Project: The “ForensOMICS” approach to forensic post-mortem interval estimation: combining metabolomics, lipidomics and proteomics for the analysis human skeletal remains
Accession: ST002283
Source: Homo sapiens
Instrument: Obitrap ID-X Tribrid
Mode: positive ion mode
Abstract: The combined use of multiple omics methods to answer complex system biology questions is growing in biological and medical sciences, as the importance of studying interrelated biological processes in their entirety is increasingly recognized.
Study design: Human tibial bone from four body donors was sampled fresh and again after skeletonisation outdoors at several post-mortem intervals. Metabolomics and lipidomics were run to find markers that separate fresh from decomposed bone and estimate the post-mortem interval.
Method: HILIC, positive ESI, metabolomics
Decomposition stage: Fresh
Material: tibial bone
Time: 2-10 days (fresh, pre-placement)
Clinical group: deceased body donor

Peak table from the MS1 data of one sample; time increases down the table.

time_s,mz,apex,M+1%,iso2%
554,226.044,1.1e5,-,-
554,432.221,1.0e5,-,-
554,188.139,9.9e4,-,-
554,400.218,9.0e4,-,-
554,410.239,7.2e4,-,-
554,418.205,6.4e4,-,-
554,309.152,6.4e4,-,-
554,307.173,6.2e4,-,-
556,242.149,2.8e5,10,-
556,433.216,1.7e5,16,-
556,300.201,9.6e4,-,-
556,314.181,7.2e4,-,-
556,411.234,6.9e4,-,-
557,117.138,1.3e5,-,-
557,362.179,3.1e5,19,-
557,340.197,2.8e5,19,-
559,240.099,6.3e4,-,-
559,725.518,1.9e5,-,-
559,196.105,1.8e5,-,-
559,111.091,8.1e4,-,-
559,904.689,6.5e4,40,-
559,174.123,6.3e4,-,-
559,555.323,6.3e4,-,-
561,245.149,2.6e5,12,-
561,523.249,6.4e4,-,-
562,143.081,1.3e5,-,-
562,497.271,1.3e5,-,-
562,513.229,8.2e4,-,-
562,173.462,8.0e4,-,-
562,169.169,7.6e4,-,-
562,213.123,7.6e4,-,-
562,726.522,7.2e4,-,-
562,524.292,7.0e4,-,-
563,214.129,3.9e5,10,18
564,243.144,3.5e5,10,-
564,681.492,2.6e5,-,-
564,129.102,1.6e5,-,-
564,238.115,1.5e5,21,-
564,272.171,9.7e4,-,-
564,349.182,8.8e4,-,-
564,498.276,7.6e4,32,-
564,139.122,7.3e4,-,-
564,835.584,6.5e4,-,-
564,270.155,6.1e4,-,-
564,442.192,2.6e5,20,-
564,329.181,1.2e5,-,-
564,464.174,6.7e4,-,-
566,301.234,3.1e5,17,-
566,143.081,2.8e5,-,-
566,172.107,2.7e5,7,-
566,335.218,1.9e5,15,-
566,127.086,1.1e5,-,-
566,155.081,8.5e4,-,-
566,167.154,7.5e4,-,-
566,575.289,6.8e4,-,-
567,228.133,2.1e5,13,-
567,174.123,1.9e5,-,-
567,350.179,1.4e5,-,-
567,291.142,1.2e5,-,-
567,539.244,1.1e5,23,-
567,269.160,8.7e4,-,-
567,244.212,8.2e4,-,-
567,489.242,6.7e4,34,-
567,286.186,3.4e5,19,-
567,126.054,2.3e5,-,-
567,148.003,2.2e5,-,-
567,267.142,1.5e5,-,-
567,245.160,1.1e5,-,-
567,463.227,1.0e5,-,-
567,400.218,9.3e4,20,-
567,579.926,7.4e4,-,-
567,520.943,6.5e4,-,-
567,665.417,6.2e4,-,-
568,316.981,1.6e5,-,-
568,237.972,1.3e5,-,-
568,384.969,1.0e5,-,-
568,242.149,8.4e4,-,-
568,452.956,7.3e4,-,-
568,305.960,2.8e5,-,-
568,373.947,7.5e4,-,-
568,441.934,6.8e4,-,-
569,509.921,7.6e4,-,-
569,542.291,6.5e4,-,-
569,356.203,1.8e5,12,-
569,366.174,1.2e5,-,-
569,522.263,9.8e4,-,-
569,427.240,6.5e4,-,-
569,505.200,6.1e4,-,-
570,335.168,2.5e5,-,-
570,272.160,1.4e5,16,-
570,313.186,9.4e4,-,-
570,246.144,8.7e4,-,-
570,483.219,8.1e4,36,-
570,394.207,7.7e4,-,-
571,371.239,8.0e4,-,-
571,175.107,7.3e4,-,-
572,336.163,3.0e5,16,-
572,314.181,1.5e5,14,-
573,158.963,1.9e5,-,-
573,380.190,7.6e4,-,-
573,143.081,7.3e4,-,-
574,236.148,2.4e5,12,-
574,430.913,2.0e5,8,-
574,498.900,1.2e5,-,-
574,358.207,6.2e4,-,-
574,126.054,2.5e5,-,-
574,362.925,1.6e5,-,-
574,309.152,6.8e4,-,-
575,566.887,8.9e4,-,-
577,130.159,3.6e5,-,-
577,243.144,2.1e5,10,-
577,301.197,1.2e5,-,-
577,281.100,9.5e4,-,-
577,294.938,8.9e4,-,-
577,216.922,8.3e4,-,-
577,579.284,7.7e4,-,-
577,424.896,6.2e4,-,-
578,168.074,2.1e5,-,-
578,144.982,2.0e5,-,-
578,186.134,1.1e5,-,-
578,173.459,1.0e5,-,-
578,281.904,1.5e5,-,-
578,468.256,6.6e4,-,-
579,279.142,6.5e4,-,-
579,419.201,2.2e5,13,-
579,397.219,1.7e5,14,-
579,490.237,9.9e4,20,-
579,651.308,9.6e4,38,-
579,412.218,7.9e4,-,-
579,385.219,7.7e4,-,-
579,286.186,6.2e4,-,-
580,399.235,9.8e4,-,-
580,455.261,7.5e4,-,-
580,302.170,6.6e4,-,-
580,173.462,6.5e4,-,-
580,244.212,6.4e4,-,-
581,421.216,7.1e4,25,-
581,126.054,2.8e5,-,-
581,355.197,1.1e5,37,-
581,186.123,8.4e4,-,-
582,356.192,2.4e5,14,-
582,378.174,2.0e5,22,-
582,122.081,1.1e5,-,-
582,330.187,9.5e4,14,-
582,328.197,9.3e4,-,-
582,377.179,7.4e4,-,-
582,322.148,6.6e4,-,-
582,300.166,6.4e4,-,-
583,182.089,2.5e5,-,-
583,259.150,2.1e5,-,-
583,223.191,9.1e4,-,-
584,253.126,1.3e5,-,-
584,310.148,8.9e4,-,-
585,239.111,2.5e5,10,-
585,366.174,1.8e5,-,-
585,418.205,1.1e5,-,-
585,351.163,7.1e4,-,-
585,314.181,6.2e4,-,-
585,580.271,6.0e4,24,-
585,310.966,6.0e4,-,-
586,396.223,2.4e5,18,-
586,104.070,1.8e5,-,-
586,407.201,2.0e5,17,-
586,350.179,1.5e5,14,-
586,336.163,1.2e5,-,-
586,561.273,9.2e4,-,-
587,534.263,9.1e4,-,-
588,176.040,2.3e5,-,-
588,490.237,2.3e5,25,-
588,154.058,1.9e5,-,-
588,136.048,1.7e5,-,-
588,312.014,1.2e5,-,-
589,210.084,3.8e5,8,-
589,126.054,3.2e5,-,-
589,188.102,3.2e5,8,-
589,244.128,2.6e5,12,-
589,173.462,1.3e5,-,-
589,468.255,9.3e4,19,-
589,323.110,6.3e4,-,-
590,322.147,2.7e5,17,-
590,300.166,2.2e5,9,-
590,295.137,7.6e4,-,-
590,125.986,1.3e5,-,-
591,341.181,1.6e5,20,-
592,126.102,1.5e5,-,-
592,315.165,9.2e4,-,-
592,187.050,7.2e4,-,-
593,489.242,1.2e5,-,-
593,467.260,1.0e5,-,-
593,371.203,7.6e4,-,-
593,239.111,1.4e5,-,-
593,407.201,8.0e4,-,-
594,535.258,6.0e4,31,-
595,259.139,1.3e5,9,-
595,174.459,9.0e4,50,-
596,299.170,1.6e5,17,-
596,469.239,7.0e4,24,-
596,281.121,1.8e5,-,-
597,302.181,6.8e4,-,-
597,126.054,3.4e5,-,-
